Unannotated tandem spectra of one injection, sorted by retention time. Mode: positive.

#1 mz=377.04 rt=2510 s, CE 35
(308.00 305)
(308.98 999)

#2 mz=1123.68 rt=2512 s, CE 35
(863.51 25)
(898.51 19)
(948.61 14)
(994.57 69)
(1037.62 38)
(1061.68 16)
(1065.62 999)
(1066.60 35)
(1095.62 35)
(1105.63 248)
(1106.69 11)

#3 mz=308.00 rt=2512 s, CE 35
(174.99 81)
(180.13 35)
(201.99 280)
(208.08 69)
(209.14 91)
(216.08 25)
(223.08 24)
(237.96 26)
(240.10 11)
(244.06 871)
(245.13 111)
(265.95 559)
(280.01 999)

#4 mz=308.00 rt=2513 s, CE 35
(174.98 76)
(180.15 26)
(202.06 295)
(208.06 71)
(209.07 85)
(216.09 21)
(223.06 26)
(237.99 28)
(240.06 10)
(244.04 887)
(245.07 118)
(265.96 549)
(280.00 999)

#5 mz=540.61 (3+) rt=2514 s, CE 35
(226.09 83)
(261.22 58)
(281.17 60)
(313.44 96)
(327.24 380)
(379.18 100)
(392.31 69)
(405.00 106)
(426.79 154)
(427.98 212)
(429.37 212)
(435.78 121)
(457.13 68)
(472.89 428)
(483.07 189)
(483.86 120)
(495.11 107)
(504.56 152)
(505.78 61)
(519.98 75)
(522.23 95)
(523.24 469)
(525.38 127)
(634.57 89)
(679.85 202)
(688.02 61)
(736.35 999)
(737.10 146)

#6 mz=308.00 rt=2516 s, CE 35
(174.98 90)
(180.14 27)
(202.08 290)
(208.08 77)
(209.17 86)
(216.01 23)
(223.06 27)
(238.08 24)
(240.01 14)
(244.06 851)
(245.07 116)
(265.94 533)
(280.06 999)

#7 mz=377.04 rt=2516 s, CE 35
(307.99 310)
(308.99 999)

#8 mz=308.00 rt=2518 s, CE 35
(175.06 83)
(180.07 31)
(202.07 305)
(208.12 72)
(209.17 95)
(216.07 22)
(222.98 19)
(238.04 34)
(239.93 11)
(244.06 864)
(245.05 125)
(265.91 558)
(279.97 999)

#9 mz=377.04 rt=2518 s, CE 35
(307.98 321)
(308.96 999)

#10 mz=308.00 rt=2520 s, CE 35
(174.99 86)
(180.13 33)
(202.04 268)
(208.08 74)
(209.17 87)
(216.05 21)
(223.01 23)
(238.07 32)
(240.04 11)
(244.07 861)
(245.06 138)
(265.99 542)
(279.99 999)

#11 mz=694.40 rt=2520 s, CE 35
(229.18 55)
(243.54 88)
(261.28 210)
(303.44 50)
(335.20 182)
(353.32 923)
(422.78 60)
(453.28 152)
(454.19 75)
(480.33 110)
(481.27 128)
(482.39 60)
(483.44 57)
(497.22 999)
(513.11 57)
(514.70 563)
(553.75 53)
(574.23 62)
(581.72 86)
(609.25 346)
(636.49 48)
(656.75 84)
(659.14 703)
(662.05 321)
(666.42 56)
(676.03 183)
(676.81 354)
(678.53 46)

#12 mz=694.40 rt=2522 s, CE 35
(243.28 55)
(261.23 176)
(306.42 44)
(335.40 238)
(353.25 848)
(405.28 34)
(453.28 158)
(454.35 229)
(455.33 43)
(461.39 36)
(481.38 184)
(482.34 65)
(497.26 999)
(512.09 52)
(514.80 390)
(525.38 47)
(581.61 79)
(604.86 38)
(609.41 35)
(636.03 46)
(647.65 43)
(659.23 695)
(662.20 188)
(663.98 80)
(667.50 41)
(675.57 107)
(676.58 334)
(677.34 42)

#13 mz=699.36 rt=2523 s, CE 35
(347.24 18)
(365.15 50)
(421.26 26)
(537.32 999)
(538.38 84)

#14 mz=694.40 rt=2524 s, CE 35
(235.12 146)
(243.38 150)
(249.18 125)
(333.06 167)
(353.56 125)
(410.12 209)
(440.43 106)
(453.29 497)
(454.24 398)
(455.14 999)
(466.32 91)
(467.13 119)
(481.13 286)
(482.20 691)
(483.32 272)
(497.08 450)
(512.06 86)
(522.56 87)
(524.18 207)
(589.28 130)
(635.19 153)
(650.21 105)
(652.60 118)
(659.51 112)
(667.75 188)
(675.71 164)
(676.71 248)
(680.36 303)

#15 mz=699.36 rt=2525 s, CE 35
(347.14 21)
(365.24 49)
(421.15 28)
(537.33 999)
(538.35 65)

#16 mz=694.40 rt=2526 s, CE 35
(292.47 212)
(311.56 95)
(346.38 55)
(383.33 58)
(411.04 59)
(437.10 76)
(453.32 999)
(454.29 812)
(455.33 944)
(468.22 168)
(477.38 102)
(479.96 80)
(481.40 211)
(482.34 160)
(494.29 322)
(504.45 66)
(526.38 106)
(532.06 66)
(534.32 135)
(560.82 60)
(561.90 373)
(569.43 60)
(609.53 64)
(613.74 80)
(628.05 84)
(649.47 106)
(667.44 85)
(676.45 366)

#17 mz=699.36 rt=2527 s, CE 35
(347.24 19)
(365.15 57)
(421.16 26)
(537.36 999)
(538.41 77)

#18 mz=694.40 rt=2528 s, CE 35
(239.41 80)
(242.94 187)
(261.57 287)
(335.27 208)
(342.06 74)
(353.32 235)
(402.68 74)
(453.29 307)
(454.29 107)
(455.31 999)
(471.56 94)
(480.26 228)
(481.39 549)
(482.26 273)
(497.26 894)
(514.45 196)
(515.15 237)
(520.92 217)
(521.52 83)
(554.43 272)
(582.61 135)
(590.34 162)
(634.07 93)
(634.76 74)
(658.80 215)
(675.73 418)
(676.90 291)
(680.88 92)

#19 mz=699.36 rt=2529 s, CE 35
(347.14 18)
(365.25 55)
(421.28 29)
(537.32 999)
(538.40 85)

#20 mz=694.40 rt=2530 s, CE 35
(235.36 43)
(261.37 95)
(277.32 81)
(335.39 170)
(353.23 522)
(358.63 76)
(414.32 49)
(423.42 36)
(453.33 277)
(454.25 491)
(455.35 251)
(471.31 50)
(481.14 468)
(482.36 144)
(497.26 999)
(513.31 82)
(514.66 442)
(521.98 60)
(581.57 42)
(610.51 55)
(626.78 66)
(635.06 52)
(651.42 56)
(659.24 575)
(662.47 127)
(666.38 131)
(667.17 55)
(676.67 383)

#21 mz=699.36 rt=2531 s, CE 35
(347.22 18)
(365.18 50)
(421.22 29)
(537.33 999)
(538.44 65)

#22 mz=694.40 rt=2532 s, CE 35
(243.20 77)
(261.27 133)
(335.23 243)
(353.11 652)
(423.53 47)
(453.32 268)
(454.25 391)
(455.29 156)
(461.34 43)
(479.60 33)
(480.36 110)
(481.29 195)
(482.38 88)
(497.30 999)
(514.03 234)
(514.77 240)
(555.97 59)
(609.32 177)
(619.75 60)
(647.61 34)
(656.13 41)
(659.21 751)
(662.12 217)
(663.12 43)
(665.10 40)
(666.31 42)
(675.68 120)
(676.64 468)

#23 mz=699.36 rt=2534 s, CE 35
(347.15 18)
(365.13 51)
(421.19 28)
(537.34 999)
(538.41 89)

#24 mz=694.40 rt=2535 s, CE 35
(243.37 58)
(261.22 136)
(268.99 47)
(335.21 190)
(353.28 776)
(366.42 108)
(404.97 46)
(437.37 83)
(440.08 49)
(453.03 181)
(454.19 449)
(455.23 216)
(461.47 67)
(463.78 66)
(480.14 69)
(481.29 150)
(482.29 95)
(497.21 999)
(514.29 187)
(514.96 350)
(582.33 47)
(609.33 599)
(659.23 594)
(662.18 170)
(667.12 101)
(676.56 210)
(677.26 48)
(680.04 46)

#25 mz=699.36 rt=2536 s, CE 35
(347.15 21)
(365.18 53)
(421.18 25)
(537.35 999)
(538.33 75)
(631.23 15)

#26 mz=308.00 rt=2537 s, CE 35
(175.09 90)
(180.11 36)
(202.00 296)
(208.07 77)
(209.06 88)
(216.04 21)
(223.08 22)
(238.04 32)
(244.08 860)
(245.04 122)
(265.96 573)
(280.02 999)

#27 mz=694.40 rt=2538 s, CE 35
(237.32 53)
(261.22 132)
(317.12 58)
(335.37 134)
(353.19 403)
(355.21 53)
(405.21 57)
(441.51 45)
(453.24 76)
(454.27 72)
(455.27 257)
(480.62 70)
(482.39 170)
(497.21 569)
(513.64 82)
(514.64 233)
(532.28 79)
(609.38 999)
(625.60 98)
(626.95 63)
(631.35 94)
(634.61 182)
(648.05 130)
(656.01 101)
(659.17 375)
(662.22 481)
(676.16 112)
(677.08 69)

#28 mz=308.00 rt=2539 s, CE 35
(106.09 11)
(174.98 77)
(180.14 30)
(202.00 272)
(208.08 73)
(209.15 89)
(216.09 23)
(223.05 21)
(238.04 31)
(244.06 868)
(245.13 112)
(265.96 526)
(280.04 999)

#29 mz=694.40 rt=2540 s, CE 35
(327.29 51)
(335.44 114)
(353.11 232)
(398.15 50)
(421.98 69)
(427.12 40)
(433.14 37)
(453.29 70)
(466.40 145)
(497.29 332)
(514.02 39)
(514.90 264)
(525.86 88)
(531.56 54)
(609.30 999)
(610.49 58)
(625.37 54)
(626.01 96)
(626.80 38)
(630.36 82)
(631.30 206)
(636.11 46)
(648.51 42)
(656.07 39)
(659.07 99)
(662.08 608)
(667.42 42)
(676.46 203)

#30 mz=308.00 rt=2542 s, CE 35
(174.98 92)
(180.12 30)
(202.09 287)
(208.07 79)
(209.16 84)
(216.10 26)
(223.03 16)
(238.03 29)
(240.09 13)
(244.05 882)
(245.12 127)
(265.96 521)
(280.01 999)

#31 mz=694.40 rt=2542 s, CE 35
(261.21 96)
(334.40 50)
(335.23 40)
(353.18 233)
(360.06 94)
(365.63 66)
(387.34 52)
(398.18 45)
(409.06 39)
(421.90 60)
(437.10 45)
(481.45 62)
(497.24 182)
(514.28 99)
(523.06 57)
(557.78 56)
(564.57 62)
(581.35 67)
(593.50 62)
(609.37 999)
(625.73 145)
(626.65 40)
(630.25 167)
(631.30 80)
(648.02 164)
(659.15 218)
(662.18 641)
(676.68 112)

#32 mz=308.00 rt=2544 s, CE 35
(106.17 10)
(174.95 89)
(180.11 35)
(202.00 290)
(208.07 72)
(209.09 96)
(216.02 23)
(223.08 23)
(237.98 34)
(244.07 893)
(245.07 142)
(266.02 525)
(280.04 999)

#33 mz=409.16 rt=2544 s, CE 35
(168.97 12)
(217.02 34)
(229.27 21)
(245.12 19)
(289.21 999)
(290.23 36)
(341.04 11)
(349.22 39)
(353.15 12)
(379.21 93)
(390.37 64)
(391.33 80)

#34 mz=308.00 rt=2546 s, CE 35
(175.07 89)
(180.09 35)
(201.99 303)
(208.08 70)
(209.08 94)
(216.13 18)
(223.03 24)
(238.10 24)
(239.99 13)
(244.06 878)
(245.05 118)
(265.94 538)
(280.03 999)

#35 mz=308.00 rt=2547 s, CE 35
(174.99 88)
(180.16 25)
(202.00 294)
(208.12 84)
(209.09 90)
(216.07 23)
(223.01 18)
(238.04 34)
(244.07 880)
(245.08 123)
(265.96 562)
(280.02 999)

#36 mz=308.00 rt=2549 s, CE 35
(174.99 82)
(180.04 38)
(202.03 276)
(208.15 78)
(209.15 90)
(216.05 25)
(223.00 20)
(237.96 27)
(244.06 849)
(245.06 121)
(265.93 516)
(280.00 999)

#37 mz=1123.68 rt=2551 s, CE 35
(863.46 28)
(898.51 19)
(948.65 15)
(994.57 73)
(1037.65 43)
(1061.71 16)
(1065.61 999)
(1066.63 36)
(1095.66 40)
(1105.63 251)
(1106.69 11)

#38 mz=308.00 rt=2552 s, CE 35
(106.12 13)
(175.05 84)
(180.10 28)
(201.97 283)
(208.10 77)
(209.15 96)
(215.97 21)
(223.01 27)
(237.99 29)
(240.07 10)
(244.07 880)
(245.08 128)
(265.94 533)
(279.99 999)

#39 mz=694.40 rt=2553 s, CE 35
(243.38 117)
(261.16 171)
(263.38 24)
(279.26 29)
(335.31 223)
(353.30 999)
(365.52 18)
(424.72 17)
(426.00 17)
(436.99 20)
(479.10 19)
(479.79 33)
(497.31 196)
(512.74 24)
(513.58 76)
(514.39 223)
(515.03 333)
(582.49 17)
(606.68 28)
(609.20 223)
(625.64 27)
(630.37 39)
(645.69 23)
(648.11 23)
(659.18 125)
(662.28 153)
(665.57 24)
(676.68 35)

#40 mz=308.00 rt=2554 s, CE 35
(106.05 10)
(174.97 91)
(180.13 33)
(202.07 273)
(208.10 67)
(209.17 89)
(216.13 23)
(222.98 20)
(238.08 26)
(240.07 11)
(244.06 887)
(245.06 134)
(265.99 517)
(280.03 999)

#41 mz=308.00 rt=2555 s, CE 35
(175.07 81)
(180.18 29)
(202.07 271)
(208.10 76)
(209.20 93)
(216.04 21)
(223.08 17)
(238.02 32)
(244.05 844)
(245.04 127)
(266.03 528)
(280.02 999)

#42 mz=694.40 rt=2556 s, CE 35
(243.36 64)
(261.36 231)
(299.53 23)
(335.35 216)
(353.15 999)
(395.19 23)
(450.96 44)
(461.72 42)
(497.41 154)
(514.39 352)
(515.06 292)
(528.29 26)
(582.56 33)
(595.72 40)
(609.24 362)
(617.88 29)
(625.90 62)
(631.17 64)
(648.47 69)
(649.43 28)
(659.22 156)
(662.05 333)
(665.47 26)
(675.89 27)
(676.66 98)
(678.31 51)
(679.15 42)
(689.51 25)

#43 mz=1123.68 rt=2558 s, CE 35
(863.45 25)
(898.55 16)
(948.62 14)
(994.58 71)
(1037.63 37)
(1061.72 15)
(1065.61 999)
(1066.64 37)
(1095.67 37)
(1105.66 241)
(1106.60 12)

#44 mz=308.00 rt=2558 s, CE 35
(106.11 11)
(175.09 88)
(180.08 36)
(202.08 281)
(208.14 87)
(209.11 97)
(216.10 25)
(223.04 23)
(238.04 29)
(244.04 920)
(245.13 122)
(265.94 551)
(280.02 999)

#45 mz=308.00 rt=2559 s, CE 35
(175.05 78)
(180.17 35)
(202.07 275)
(208.08 78)
(209.09 93)
(216.14 20)
(223.04 23)
(237.97 27)
(244.04 917)
(245.06 123)
(266.03 547)
(280.09 999)

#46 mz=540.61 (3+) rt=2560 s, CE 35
(253.18 86)
(308.00 111)
(327.33 498)
(343.36 74)
(379.24 166)
(383.79 87)
(404.76 98)
(429.33 80)
(452.45 73)
(457.77 84)
(472.03 219)
(472.91 307)
(481.62 127)
(482.88 137)
(484.25 80)
(491.43 258)
(494.40 97)
(496.72 227)
(497.83 146)
(505.93 229)
(509.76 84)
(510.94 131)
(523.24 161)
(526.06 102)
(665.99 75)
(670.41 88)
(736.35 999)
(906.52 141)

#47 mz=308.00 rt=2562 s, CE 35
(174.98 86)
(180.16 31)
(202.00 273)
(208.09 71)
(209.14 89)
(216.15 24)
(223.02 21)
(238.00 35)
(244.06 872)
(245.06 118)
(265.94 539)
(280.03 999)

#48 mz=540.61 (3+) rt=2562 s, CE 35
(224.19 65)
(321.97 128)
(327.24 309)
(341.29 64)
(366.51 69)
(379.37 155)
(404.98 283)
(435.45 148)
(455.95 67)
(470.71 83)
(472.87 98)
(479.46 65)
(482.82 336)
(495.08 69)
(496.19 90)
(497.32 61)
(505.83 58)
(509.61 84)
(515.11 90)
(522.45 156)
(523.08 331)
(598.18 63)
(648.36 118)
(735.46 92)
(736.34 999)
(737.03 62)
(810.38 76)
(937.48 136)

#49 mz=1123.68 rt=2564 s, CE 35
(863.45 26)
(898.55 19)
(948.58 12)
(994.61 76)
(1037.65 40)
(1061.70 18)
(1065.64 999)
(1066.58 39)
(1095.62 33)
(1105.65 264)
(1106.61 11)

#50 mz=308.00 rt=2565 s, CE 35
(175.07 80)
(180.11 32)
(202.01 291)
(208.05 76)
(209.18 91)
(216.07 23)
(223.09 22)
(238.00 29)
(244.03 874)
(245.08 120)
(265.96 527)
(280.01 999)

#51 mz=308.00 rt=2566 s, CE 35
(106.08 11)
(175.03 79)
(180.15 33)
(201.98 304)
(208.10 71)
(209.10 88)
(216.03 23)
(223.04 23)
(238.00 30)
(244.07 918)
(245.12 119)
(265.95 533)
(280.01 999)

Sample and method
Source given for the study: Hevea brasiliensis
Mass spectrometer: LTQ-FT (Thermo Fisher Scientific)
Sample: organism: Hevea brasiliensis; tissue: leaf; isolate: KDRI2022_MSR1_SSP002
Project: Hevea brasiliensis leaf metabolite analysis
